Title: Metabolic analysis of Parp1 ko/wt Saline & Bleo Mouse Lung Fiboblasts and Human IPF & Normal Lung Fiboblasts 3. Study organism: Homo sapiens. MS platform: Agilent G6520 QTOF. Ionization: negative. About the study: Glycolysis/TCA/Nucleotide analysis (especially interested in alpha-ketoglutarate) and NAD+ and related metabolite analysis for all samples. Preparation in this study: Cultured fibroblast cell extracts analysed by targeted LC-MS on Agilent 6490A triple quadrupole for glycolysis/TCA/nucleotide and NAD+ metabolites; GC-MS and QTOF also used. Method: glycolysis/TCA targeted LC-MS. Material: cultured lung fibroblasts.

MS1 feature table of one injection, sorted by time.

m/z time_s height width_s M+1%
272.882 1224 8.1e2 73 -
470.253 1224 6.8e2 54 -
193.054 1225 8.5e2 14 -
171.100 1225 8.0e2 30 -
311.911 1225 6.4e2 47 -
211.933 1225 5.4e2 10 -
195.809 1225 4.8e2 14 -
270.938 1227 5.6e2 14 -
287.912 1228 6.9e2 11 -
488.279 1229 7.3e2 34 -
306.075 1229 5.4e2 11 -
310.900 1231 8.8e2 36 -
116.928 1231 5.7e2 36 -
177.036 1232 5.8e2 8 -
162.837 1232 5.0e2 19 -
882.033 1233 8.1e2 7 -
969.000 1233 6.7e2 12 -
1080.018 1234 6.3e2 15 -
214.913 1234 5.7e2 30 -
212.927 1235 5.5e2 33 -
259.920 1236 7.2e2 16 -
343.068 1236 5.3e2 23 -
219.845 1236 5.0e2 20 -
285.096 1237 9.6e2 13 -
728.997 1237 8.0e2 9 -
199.168 1237 6.3e2 7 -
195.031 1237 6.3e2 28 -
1007.994 1237 6.3e2 9 -
173.074 1237 5.3e2 21 -
299.003 1238 8.3e2 58 -
276.933 1238 5.0e2 14 -
314.907 1239 6.3e2 18 -
260.916 1239 5.3e2 29 -
193.051 1240 7.7e2 5 -
121.033 1242 6.7e2 29 -
248.046 1243 1.0e3 16 -
287.910 1243 9.2e2 10 -
196.903 1244 6.7e2 37 -
513.293 1244 5.4e2 44 -
160.840 1245 5.7e2 7 -
372.963 1245 5.0e2 7 -
171.104 1246 6.4e2 12 -
366.885 1247 5.8e2 42 -
250.981 1248 6.0e2 17 -
289.909 1248 5.4e2 18 -
442.019 1249 7.5e2 7 -
209.066 1249 5.1e2 12 -
339.007 1249 5.0e2 6 -
364.887 1250 1.1e3 42 -
195.036 1250 7.2e2 14 -
192.958 1250 5.2e2 8 -
515.288 1250 4.8e2 13 -
978.980 1251 1.1e3 7 -
1046.005 1251 8.2e2 14 -
882.021 1251 7.7e2 24 -
693.971 1251 7.0e2 21 -
1010.020 1251 6.7e2 16 -
989.015 1251 6.2e2 15 -
1007.986 1251 5.6e2 6 -
197.044 1252 6.6e2 16 -
219.845 1252 5.8e2 33 -
1005.966 1253 1.0e3 22 -
501.262 1253 5.6e2 57 -
171.135 1254 1.0e3 14 -
241.215 1254 9.2e2 41 -
255.821 1254 8.6e2 75 -
994.014 1254 5.8e2 15 -
176.042 1255 7.2e2 8 -
195.903 1255 4.9e2 29 -
331.916 1256 6.8e2 16 -
192.954 1256 5.5e2 8 -
271.083 1257 6.2e2 9 -
470.255 1257 6.2e2 10 -
856.971 1257 5.4e2 6 -
121.033 1259 8.1e2 29 -
113.019 1259 5.6e2 8 -
177.038 1260 6.4e2 17 -
882.025 1260 5.2e2 12 -
329.922 1260 5.0e2 35 -
223.019 1261 9.7e2 6 -
325.016 1261 9.0e2 26 -
171.101 1261 8.8e2 49 -
281.247 1261 7.5e2 37 -
250.977 1261 6.7e2 15 -
274.050 1261 6.2e2 26 -
515.281 1261 6.1e2 43 -
259.918 1261 5.4e2 17 -
284.267 1262 8.0e2 8 -
444.239 1262 6.1e2 73 -
186.972 1262 6.1e2 20 -
311.909 1262 5.2e2 21 -
310.903 1263 8.9e2 18 -
155.945 1263 8.2e2 15 -
257.821 1265 6.6e2 20 -
503.270 1265 6.1e2 30 -
276.933 1266 6.8e2 14 -
635.356 1267 5.1e2 32 -
940.002 1268 1.1e3 10 -
709.942 1268 6.9e2 7 -
113.024 1268 6.8e2 9 -
693.967 1268 6.5e2 7 -
989.023 1268 5.9e2 5 -
757.982 1268 5.3e2 14 -
253.218 1268 5.2e2 7 -
211.932 1268 5.1e2 31 -
259.922 1269 5.8e2 24 -
197.807 1269 5.3e2 39 -
284.265 1271 1.1e3 15 -
171.137 1271 7.4e2 12 -
143.106 1271 6.5e2 16 -
882.014 1271 5.5e2 13 -
299.005 1272 8.8e2 8 -
978.974 1272 6.2e2 10 -
276.931 1272 5.4e2 10 -
208.070 1274 7.5e2 44 -
248.043 1275 7.1e2 48 -
129.091 1275 4.8e2 32 -
332.914 1276 1.0e3 71 -
196.905 1276 5.9e2 9 -
270.939 1277 7.7e2 26 -
329.921 1277 5.9e2 9 -
364.885 1278 8.5e2 16 -
162.839 1279 5.3e2 15 -
177.039 1281 5.8e2 14 -
214.914 1281 5.1e2 28 -
250.978 1282 5.4e2 7 -
195.810 1282 5.1e2 24 -
272.882 1283 7.6e2 21 -
316.062 1283 4.8e2 23 -
287.910 1284 9.2e2 84 -
263.053 1285 8.0e2 19 -
470.255 1285 6.6e2 15 -
212.928 1285 5.7e2 17 -
284.267 1286 8.6e2 15 -
909.053 1286 5.8e2 26 -
1046.001 1287 9.7e2 6 -
241.218 1287 9.2e2 7 -
227.200 1287 8.7e2 26 -
116.971 1287 8.5e2 68 -
882.023 1287 8.2e2 5 -
1007.993 1287 7.9e2 30 -
603.963 1287 7.4e2 5 -
171.133 1287 7.3e2 15 -
856.978 1287 7.2e2 49 -
978.976 1287 6.5e2 52 -
1010.028 1287 5.9e2 13 -
1032.000 1287 5.3e2 7 -
692.971 1287 5.0e2 6 -
693.969 1288 8.9e2 8 -
1080.008 1288 8.8e2 25 -
171.138 1288 7.2e2 14 -
725.533 1288 6.0e2 12 -
313.909 1288 5.6e2 22 -
968.990 1288 5.5e2 6 -
709.941 1288 4.9e2 23 -
311.912 1289 6.0e2 5 -
211.931 1290 8.1e2 14 -
501.261 1290 5.3e2 20 -
250.981 1290 4.9e2 11 -
130.087 1291 5.1e2 28 -
259.918 1292 8.8e2 14 -
192.958 1293 6.4e2 36 -
299.001 1294 8.4e2 18 -
255.820 1294 8.3e2 7 -
489.281 1294 6.1e2 21 -
513.292 1295 6.3e2 26 -
284.265 1296 7.4e2 16 -
257.817 1296 7.4e2 16 -
332.917 1296 7.4e2 12 -
128.034 1297 1.1e3 39 -
292.890 1297 1.1e3 114 -
257.923 1298 1.0e3 28 -
197.039 1298 6.0e2 8 -
250.978 1298 5.6e2 6 -
155.946 1299 9.0e2 49 -
270.937 1299 6.6e2 46 -
255.823 1300 8.4e2 16 -
197.042 1300 7.2e2 8 -
276.931 1300 5.4e2 20 -
248.042 1301 7.7e2 30 -
305.019 1302 9.0e2 10 -
121.032 1302 6.0e2 18 -
311.906 1302 5.6e2 22 -
284.268 1303 9.4e2 24 -
314.905 1303 9.0e2 39 -
197.805 1303 6.3e2 28 -
211.928 1304 4.9e2 8 -
195.811 1304 4.9e2 18 -
248.045 1305 7.6e2 10 -
693.974 1305 5.5e2 13 -
331.921 1305 5.3e2 12 -
470.250 1305 5.1e2 27 -
176.045 1306 1.0e3 34 -
173.078 1306 5.6e2 21 -
635.357 1306 5.0e2 52 -
156.945 1307 9.6e2 41 -
263.050 1307 6.2e2 13 -
259.921 1307 5.8e2 16 -
635.349 1307 4.9e2 16 -
503.268 1308 5.4e2 14 -
171.137 1309 7.1e2 22 -
856.986 1309 6.3e2 10 -
195.033 1309 6.0e2 58 -
292.893 1310 9.1e2 11 -
241.219 1310 5.4e2 10 -
299.001 1310 4.9e2 15 -
983.999 1311 1.1e3 19 -
996.279 1311 1.0e3 11 -
325.018 1311 7.7e2 32 -
882.028 1311 5.9e2 12 -
235.181 1312 6.5e2 22 -
219.844 1312 6.0e2 33 -
115.073 1313 5.9e2 5 -
335.900 1313 5.9e2 43 -
196.902 1313 5.3e2 6 -
364.887 1315 1.1e3 35 -
211.929 1315 4.9e2 11 -
257.816 1316 8.9e2 4 -
325.016 1316 7.5e2 68 -
982.419 1316 5.4e2 6 -
503.276 1316 5.1e2 8 -
299.004 1318 6.2e2 7 -
116.973 1318 5.9e2 12 -
177.039 1318 5.2e2 11 -
294.994 1319 5.1e2 18 -
171.101 1321 7.5e2 46 -
250.977 1321 5.0e2 8 -
197.039 1322 8.2e2 7 -
235.179 1322 6.4e2 16 -
260.919 1322 5.1e2 24 -
274.050 1323 5.3e2 28 -
259.919 1324 7.5e2 56 -
115.076 1325 7.6e2 15 -
241.216 1326 5.9e2 40 -
195.809 1327 5.4e2 10 -
505.986 1328 1.1e3 17 -
143.106 1328 7.9e2 54 -
263.052 1329 8.0e2 42 -
470.254 1329 5.7e2 74 -
1063.026 1330 6.2e2 8 -
121.031 1330 6.0e2 14 -
250.981 1330 5.2e2 11 -
177.039 1330 5.0e2 5 -
693.971 1332 5.2e2 21 -
882.022 1334 7.4e2 35 -
470.256 1334 5.3e2 26 -
299.007 1335 6.0e2 19 -
211.933 1337 6.3e2 42 -
136.893 1337 6.0e2 12 -
1177.237 1338 7.0e2 52 -
214.914 1338 5.4e2 9 -
294.989 1338 5.2e2 12 -
284.268 1339 7.6e2 15 -
285.048 1339 5.4e2 8 -
489.275 1339 4.8e2 8 -
364.888 1341 1.0e3 124 -
276.928 1341 5.0e2 11 -
209.067 1342 5.2e2 10 -
1007.996 1343 6.2e2 30 -
235.181 1343 5.0e2 22 -
272.884 1344 7.9e2 15 -
270.934 1344 6.1e2 9 -
1005.968 1345 7.3e2 17 -
116.970 1345 6.9e2 22 -
257.817 1346 6.9e2 12 -
488.281 1346 5.8e2 27 -
177.036 1346 5.0e2 8 -
173.076 1347 5.8e2 51 -
299.003 1347 5.7e2 12 -
332.913 1348 9.2e2 50 -
208.071 1348 7.9e2 16 -
272.882 1348 7.4e2 74 -
197.808 1348 5.9e2 46 -
281.250 1348 5.6e2 9 -
257.923 1349 9.7e2 53 -
212.931 1349 5.6e2 30 -
193.051 1350 1.1e3 15 -
195.032 1351 6.0e2 39 -
219.843 1351 5.9e2 19 -
978.980 1351 5.2e2 23 -
116.972 1353 5.5e2 10 -
489.284 1354 5.7e2 14 -
156.945 1355 1.1e3 25 -
270.938 1355 5.1e2 29 -
255.820 1356 7.3e2 43 -
209.066 1356 5.5e2 12 -
257.922 1358 8.5e2 13 -
276.928 1358 6.4e2 7 -
211.929 1358 6.2e2 40 -
329.919 1358 5.7e2 29 -
372.967 1358 4.9e2 14 -
339.024 1360 5.8e2 11 -
137.934 1360 4.8e2 11 -
155.946 1361 9.7e2 46 -
337.897 1362 5.6e2 7 -
171.136 1364 6.4e2 78 -
197.039 1364 5.7e2 12 -
196.905 1365 5.1e2 7 -
219.842 1368 4.8e2 8 -
940.005 1369 8.5e2 11 -
305.022 1369 8.5e2 7 -
1177.234 1369 7.7e2 9 -
693.967 1369 7.1e2 28 -
223.020 1369 6.0e2 30 -
1046.000 1369 4.9e2 18 -
284.265 1370 7.7e2 46 -
195.905 1370 6.1e2 5 -
1008.001 1370 6.0e2 9 -
335.898 1370 5.4e2 16 -
260.919 1370 5.3e2 16 -
728.998 1370 5.3e2 8 -
755.980 1371 8.8e2 12 -
281.247 1371 4.8e2 5 -
276.934 1372 7.1e2 14 -
235.178 1373 5.7e2 9 -
635.354 1373 5.2e2 32 -
299.001 1374 6.7e2 17 -
978.974 1374 6.3e2 11 -
868.008 1374 5.1e2 9 -
709.942 1375 6.1e2 17 -
156.944 1376 9.4e2 20 -
177.037 1376 5.1e2 14 -
208.070 1377 8.2e2 81 -
313.906 1377 6.2e2 32 -
209.064 1379 5.8e2 19 -
121.033 1380 5.2e2 13 -
196.901 1380 5.1e2 17 -
257.923 1381 7.9e2 25 -
227.202 1381 6.6e2 8 -
331.917 1381 4.8e2 24 -
1063.015 1383 7.9e2 19 -
241.216 1383 7.5e2 27 -
882.015 1383 6.9e2 11 -
1007.994 1383 5.7e2 9 -
195.034 1384 7.1e2 9 -
978.984 1384 6.8e2 12 -
503.277 1384 6.3e2 8 -
235.181 1384 4.9e2 7 -
287.910 1385 7.4e2 127 -
250.040 1385 5.7e2 12 -
332.917 1386 9.8e2 18 -
396.866 1386 5.2e2 32 -
195.809 1386 4.9e2 46 -
487.284 1387 1.0e3 5 -
310.898 1387 7.0e2 6 -
311.909 1387 6.8e2 7 -
325.013 1387 6.8e2 14 -
212.928 1387 5.2e2 39 -
1177.246 1388 6.5e2 11 -
299.006 1389 7.8e2 8 -
259.919 1389 7.0e2 11 -
186.974 1389 6.2e2 6 -
271.081 1390 4.9e2 9 -
310.903 1391 8.0e2 16 -
257.818 1391 7.6e2 45 -
255.821 1392 8.2e2 53 -
1063.020 1392 6.8e2 36 -
339.026 1392 4.9e2 10 -
709.938 1393 5.6e2 10 -
214.913 1393 5.5e2 25 -
256.234 1394 1.0e3 10 -
115.075 1394 6.3e2 50 -
489.285 1394 5.3e2 7 -
257.926 1395 1.0e3 14 -
978.983 1395 6.2e2 7 -
197.805 1395 5.6e2 25 -
581.957 1395 5.6e2 12 -
160.840 1395 5.0e2 10 -
211.931 1396 6.3e2 21 -
331.917 1396 5.4e2 9 -
173.079 1397 5.5e2 10 -
959.972 1398 9.4e2 9 -
313.903 1398 5.0e2 9 -
284.268 1399 6.1e2 9 -
487.285 1400 8.9e2 19 -
177.042 1402 5.9e2 17 -
372.965 1402 5.3e2 20 -
1007.991 1403 6.0e2 19 -
112.984 1403 5.2e2 10 -
581.953 1404 7.7e2 54 -
171.101 1404 6.4e2 8 -
940.001 1404 5.4e2 31 -
156.945 1405 1.0e3 30 -
310.902 1405 6.3e2 8 -
978.975 1405 5.9e2 101 -
335.900 1405 5.6e2 29 -
248.042 1406 8.8e2 20 -
195.031 1406 5.5e2 23 -
299.002 1407 5.5e2 20 -
214.911 1407 5.1e2 11 -
968.003 1408 1.0e3 22 -
983.269 1408 4.9e2 7 -
259.920 1411 7.9e2 39 -
248.043 1411 6.8e2 40 -
996.294 1412 9.7e2 8 -
263.054 1414 8.6e2 58 -
310.900 1415 1.0e3 50 -
325.018 1415 6.8e2 45 -
331.919 1415 6.6e2 21 -
909.054 1415 6.0e2 35 -
